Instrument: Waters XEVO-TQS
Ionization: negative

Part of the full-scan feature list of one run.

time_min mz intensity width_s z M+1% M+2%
8.39 234.866 2.3e6 35 - - -
8.39 112.552 2.2e6 18 - - -
8.39 263.810 1.7e6 31 - - -
8.43 113.128 3.7e6 8 - - -
8.43 226.990 2.2e6 10 - - -
8.43 157.317 2.2e6 14 - - -
8.43 288.975 2.1e6 47 - - -
8.43 241.078 2.0e6 8 - - -
8.43 235.058 2.0e6 80 - - -
8.43 172.942 1.9e6 35 - - -
8.43 298.708 1.9e6 20 - - -
8.43 298.964 1.6e6 10 - - -
8.43 187.095 1.6e6 35 - - -
8.43 271.238 1.6e6 16 - - -
8.46 236.787 2.4e6 22 - - -
8.46 112.616 1.9e6 12 - - -
8.46 254.653 1.9e6 67 - - -
8.46 269.445 1.8e6 63 - - -
8.46 100.640 1.7e6 20 - - -
8.46 62.085 1.6e6 71 - - -
8.50 270.854 2.0e6 59 - - -
8.50 340.969 1.9e6 45 - - -
8.50 339.304 1.7e6 20 - - -
8.50 289.295 1.6e6 12 - - -
8.53 269.317 4.0e6 73 - - -
8.53 305.175 1.8e6 22 - - -
8.56 101.152 3.0e6 35 - - -
8.56 280.971 2.8e6 94 - - -
8.56 234.098 2.7e6 63 - - -
8.56 233.842 2.6e6 39 - - -
8.56 112.936 2.6e6 92 - - -
8.56 101.088 2.1e6 18 - - -
8.56 100.576 1.7e6 27 - - -
8.60 286.606 2.5e6 84 - - -
8.60 233.906 2.1e6 75 - - -
8.60 233.073 2.0e6 22 - - -
8.60 263.554 1.6e6 18 - - -
8.63 285.389 2.9e6 71 - - -
8.63 156.868 2.5e6 29 - - -
8.63 173.006 1.7e6 35 - - -
8.63 192.794 1.6e6 31 - - -
8.67 285.453 2.9e6 41 - - -
8.67 186.967 2.8e6 55 - - -
8.67 270.982 2.8e6 33 - - -
8.67 235.122 2.3e6 10 - - -
8.67 341.097 2.0e6 18 - - -
8.67 341.161 1.9e6 31 - - -
8.67 284.621 1.9e6 12 - - -
8.67 187.223 1.6e6 22 - - -
8.70 254.781 4.0e6 33 - - -
8.70 284.813 3.1e6 22 - - -
8.70 233.137 2.8e6 20 - - -
8.70 170.957 2.6e6 12 - - -
8.70 312.603 2.3e6 16 - - -
8.70 287.438 2.0e6 18 - - -
8.70 306.968 2.0e6 22 - - -
8.73 268.612 4.2e6 75 - - -
8.73 307.096 2.8e6 14 - - -
8.73 305.047 2.1e6 16 - - -
8.73 253.052 1.6e6 10 - - -
8.77 268.869 5.0e6 39 - - -
8.77 284.941 2.8e6 82 - - -
8.77 227.054 2.5e6 71 - - -
8.77 299.220 2.4e6 16 - - -
8.77 193.050 2.0e6 27 - - -
8.77 341.289 1.9e6 24 - - -
8.77 234.738 1.9e6 18 - - -
8.77 112.680 1.9e6 24 - - -
8.77 95.004 1.7e6 20 - - -
8.80 228.270 2.4e6 67 - - -
8.80 339.048 2.1e6 16 - - -
8.80 113.192 2.0e6 71 - - -
8.80 228.142 1.9e6 18 - - -
8.80 163.016 1.8e6 22 - - -
8.84 268.933 5.3e6 77 - - -
8.84 285.005 3.4e6 63 - - -
8.84 281.035 3.1e6 57 - - -
8.84 281.099 2.8e6 124 - - -
8.84 281.355 2.5e6 65 - - -
8.84 112.808 2.5e6 22 - - -
8.84 232.945 2.4e6 16 - - -
8.84 233.842 2.4e6 45 - - -
8.84 225.645 2.2e6 55 - - -
8.84 268.484 2.1e6 29 - - -
8.84 323.040 2.0e6 12 - - -
8.84 281.419 1.6e6 18 - - -
8.87 269.125 4.7e6 80 - - -
8.87 285.197 2.9e6 55 - - -
8.87 306.712 2.4e6 24 - - -
8.87 227.758 2.3e6 31 - - -
8.87 341.225 2.3e6 18 - - -
8.87 270.790 2.2e6 22 - - -
8.87 233.265 1.9e6 33 - - -
8.87 288.463 1.8e6 18 - - -
8.87 187.159 1.8e6 63 - - -
8.90 288.783 3.3e6 59 - - -
8.90 285.581 2.8e6 12 - - -
8.90 286.670 2.7e6 98 - - -
8.90 227.118 2.5e6 61 - - -
8.90 241.014 1.9e6 41 - - -
